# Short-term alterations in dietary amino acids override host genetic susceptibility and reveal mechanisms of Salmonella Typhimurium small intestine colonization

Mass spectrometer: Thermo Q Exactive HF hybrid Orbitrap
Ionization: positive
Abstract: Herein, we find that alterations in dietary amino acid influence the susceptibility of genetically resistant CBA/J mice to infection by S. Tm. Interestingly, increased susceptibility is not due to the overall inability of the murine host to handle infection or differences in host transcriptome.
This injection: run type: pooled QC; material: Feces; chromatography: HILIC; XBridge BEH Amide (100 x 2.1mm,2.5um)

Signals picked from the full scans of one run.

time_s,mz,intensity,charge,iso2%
93,524.3710,7.0e6,1,-
93,347.2981,4.6e8,1,2
93,496.3396,5.7e7,1,4
93,550.3407,1.5e7,1,4
93,564.3562,1.1e7,1,7
93,522.3553,1.1e7,1,4
93,577.3732,1.1e7,1,6
93,130.1590,8.5e6,1,-
93,358.3676,7.8e6,1,-
93,480.2776,4.3e6,1,6
93,548.3250,4.1e6,1,-
93,498.2882,1.0e7,1,5
93,515.3149,3.7e7,1,4
94,513.2992,4.1e6,1,-
95,100.0758,4.2e6,-,-
95,500.3038,4.9e7,1,5
95,483.2967,5.1e6,1,3
95,228.1230,4.6e6,-,-
96,999.6003,4.6e6,1,22
96,517.3305,7.7e7,1,4
96,464.2829,2.0e7,1,5
96,482.2934,1.8e7,-,-
96,496.2726,8.5e6,-,-
97,228.1230,7.6e6,-,-
97,514.2833,5.3e6,1,6
99,531.3097,3.2e7,1,5
99,228.1230,1.1e7,1,1
99,247.1079,5.0e6,-,-
101,247.1080,5.7e6,-,-
106,247.1079,6.3e6,-,-
107,577.3732,4.8e6,1,8
108,347.2980,2.2e8,1,2
108,130.1590,4.5e6,1,-
110,397.1789,4.6e6,1,5
110,564.3561,5.0e6,1,5
111,494.2126,5.4e6,-,-
111,247.1078,5.8e7,1,5
111,229.0974,7.7e6,1,-
112,493.2083,2.0e7,-,-
112,248.1113,5.5e6,-,-
